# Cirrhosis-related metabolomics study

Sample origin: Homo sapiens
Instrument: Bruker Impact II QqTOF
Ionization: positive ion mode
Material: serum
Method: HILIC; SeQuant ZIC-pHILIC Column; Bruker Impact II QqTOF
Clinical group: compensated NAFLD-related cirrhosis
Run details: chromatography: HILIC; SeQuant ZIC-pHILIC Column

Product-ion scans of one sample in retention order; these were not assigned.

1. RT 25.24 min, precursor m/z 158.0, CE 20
# m/e,RA (%)
99.0,100.0

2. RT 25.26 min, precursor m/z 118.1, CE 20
# m/e,RA (%)
118.1,100.0

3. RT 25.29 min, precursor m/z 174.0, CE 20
# m/e,RA (%)
118.1,100.0

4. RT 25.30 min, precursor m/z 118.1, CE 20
# m/e,RA (%)
118.1,100.0

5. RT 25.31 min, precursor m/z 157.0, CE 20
# m/e,RA (%)
99.0,100.0

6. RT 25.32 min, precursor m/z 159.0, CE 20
# m/e,RA (%)
99.0,100.0

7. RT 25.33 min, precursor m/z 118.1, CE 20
# m/e,RA (%)
72.1,55.0
118.1,100.0

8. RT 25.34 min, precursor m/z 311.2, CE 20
# m/e,RA (%)
311.2,100.0

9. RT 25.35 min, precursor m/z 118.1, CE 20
# m/e,RA (%)
118.1,100.0

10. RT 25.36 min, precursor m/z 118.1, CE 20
# m/e,RA (%)
118.1,100.0

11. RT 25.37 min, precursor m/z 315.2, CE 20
# m/e,RA (%)
315.2,100.0

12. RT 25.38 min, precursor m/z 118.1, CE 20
# m/e,RA (%)
118.1,100.0

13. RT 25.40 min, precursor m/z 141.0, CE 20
# m/e,RA (%)
83.0,100.0

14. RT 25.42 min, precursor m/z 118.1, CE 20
# m/e,RA (%)
118.1,100.0

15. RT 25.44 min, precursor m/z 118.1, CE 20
# m/e,RA (%)
118.1,100.0

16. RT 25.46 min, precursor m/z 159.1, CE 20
# m/e,RA (%)
99.0,100.0

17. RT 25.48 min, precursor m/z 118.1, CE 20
# m/e,RA (%)
118.1,100.0

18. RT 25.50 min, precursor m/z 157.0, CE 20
# m/e,RA (%)
99.0,100.0

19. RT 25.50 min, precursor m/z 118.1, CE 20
# m/e,RA (%)
118.1,100.0

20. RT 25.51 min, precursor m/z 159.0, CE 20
# m/e,RA (%)
99.0,100.0

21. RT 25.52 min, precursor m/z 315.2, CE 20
# m/e,RA (%)
315.2,100.0

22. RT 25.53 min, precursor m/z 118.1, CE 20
# m/e,RA (%)
118.1,100.0

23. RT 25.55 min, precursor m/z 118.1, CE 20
# m/e,RA (%)
118.1,100.0

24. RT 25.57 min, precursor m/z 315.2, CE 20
# m/e,RA (%)
315.2,100.0

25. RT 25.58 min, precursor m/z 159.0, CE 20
# m/e,RA (%)
99.0,100.0

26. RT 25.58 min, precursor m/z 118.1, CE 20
# m/e,RA (%)
118.1,100.0

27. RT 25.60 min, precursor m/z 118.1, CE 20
# m/e,RA (%)
118.1,100.0

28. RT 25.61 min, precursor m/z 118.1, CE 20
# m/e,RA (%)
118.1,100.0

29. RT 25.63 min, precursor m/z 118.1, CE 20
# m/e,RA (%)
118.1,100.0

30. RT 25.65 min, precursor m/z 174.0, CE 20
# m/e,RA (%)
118.1,100.0

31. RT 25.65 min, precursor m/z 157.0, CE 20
# m/e,RA (%)
99.0,100.0

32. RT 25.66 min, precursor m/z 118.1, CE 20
# m/e,RA (%)
118.1,100.0

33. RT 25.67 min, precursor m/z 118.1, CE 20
# m/e,RA (%)
118.1,100.0

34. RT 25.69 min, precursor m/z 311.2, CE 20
# m/e,RA (%)
311.2,100.0

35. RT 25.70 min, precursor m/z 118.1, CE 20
# m/e,RA (%)
118.1,100.0

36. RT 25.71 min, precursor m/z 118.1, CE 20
# m/e,RA (%)
118.1,100.0

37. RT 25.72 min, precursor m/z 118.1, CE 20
# m/e,RA (%)
118.1,100.0

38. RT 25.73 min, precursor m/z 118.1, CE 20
# m/e,RA (%)
118.1,100.0

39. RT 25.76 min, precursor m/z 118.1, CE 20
# m/e,RA (%)
118.1,100.0

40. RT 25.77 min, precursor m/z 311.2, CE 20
# m/e,RA (%)
311.2,100.0

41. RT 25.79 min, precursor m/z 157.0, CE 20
# m/e,RA (%)
99.0,100.0

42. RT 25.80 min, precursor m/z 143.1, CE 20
# m/e,RA (%)
83.0,100.0

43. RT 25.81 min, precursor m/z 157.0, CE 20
# m/e,RA (%)
99.0,100.0

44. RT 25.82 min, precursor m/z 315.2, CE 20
# m/e,RA (%)
315.2,100.0

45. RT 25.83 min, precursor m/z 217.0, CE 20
# m/e,RA (%)
99.0,100.0
117.0,48.4

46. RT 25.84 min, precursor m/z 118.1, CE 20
# m/e,RA (%)
118.1,100.0

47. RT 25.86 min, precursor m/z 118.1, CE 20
# m/e,RA (%)
118.1,100.0

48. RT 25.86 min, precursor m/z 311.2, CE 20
# m/e,RA (%)
311.2,100.0

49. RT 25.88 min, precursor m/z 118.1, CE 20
# m/e,RA (%)
118.1,100.0

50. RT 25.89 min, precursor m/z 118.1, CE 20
# m/e,RA (%)
118.1,100.0

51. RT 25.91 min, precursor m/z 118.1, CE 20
# m/e,RA (%)
118.1,100.0

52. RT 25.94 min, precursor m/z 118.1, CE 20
# m/e,RA (%)
118.1,100.0

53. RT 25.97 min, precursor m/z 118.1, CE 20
# m/e,RA (%)
118.1,100.0

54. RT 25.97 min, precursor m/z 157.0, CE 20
# m/e,RA (%)
99.0,100.0

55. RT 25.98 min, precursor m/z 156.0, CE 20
# m/e,RA (%)
99.0,100.0

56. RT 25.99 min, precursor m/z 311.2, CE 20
# m/e,RA (%)
311.2,100.0

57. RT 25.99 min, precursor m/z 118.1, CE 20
# m/e,RA (%)
118.1,100.0

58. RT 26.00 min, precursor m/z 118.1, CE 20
# m/e,RA (%)
118.1,100.0

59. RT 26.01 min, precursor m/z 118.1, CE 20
# m/e,RA (%)
72.1,75.9
118.1,100.0

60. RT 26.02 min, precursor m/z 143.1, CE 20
# m/e,RA (%)
83.0,100.0

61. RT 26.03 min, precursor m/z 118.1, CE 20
# m/e,RA (%)
118.1,100.0

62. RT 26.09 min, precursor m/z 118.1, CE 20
# m/e,RA (%)
118.1,100.0

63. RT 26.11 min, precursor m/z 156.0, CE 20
# m/e,RA (%)
99.0,100.0

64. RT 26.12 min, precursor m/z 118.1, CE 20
# m/e,RA (%)
118.1,100.0

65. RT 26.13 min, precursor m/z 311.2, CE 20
# m/e,RA (%)
311.2,100.0

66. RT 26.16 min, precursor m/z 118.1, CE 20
# m/e,RA (%)
118.1,100.0

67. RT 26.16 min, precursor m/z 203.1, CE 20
# m/e,RA (%)
101.0,97.2
119.0,100.0

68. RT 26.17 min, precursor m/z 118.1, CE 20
# m/e,RA (%)
72.1,73.3
118.1,100.0

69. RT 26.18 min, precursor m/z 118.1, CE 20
# m/e,RA (%)
118.1,100.0

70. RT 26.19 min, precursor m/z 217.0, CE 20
# m/e,RA (%)
99.0,100.0
117.0,27.9

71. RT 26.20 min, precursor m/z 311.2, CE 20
# m/e,RA (%)
311.2,100.0

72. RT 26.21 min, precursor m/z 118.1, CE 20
# m/e,RA (%)
118.1,100.0

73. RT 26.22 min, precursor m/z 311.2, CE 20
# m/e,RA (%)
311.2,100.0

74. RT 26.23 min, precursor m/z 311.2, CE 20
# m/e,RA (%)
223.1,66.6
311.2,100.0
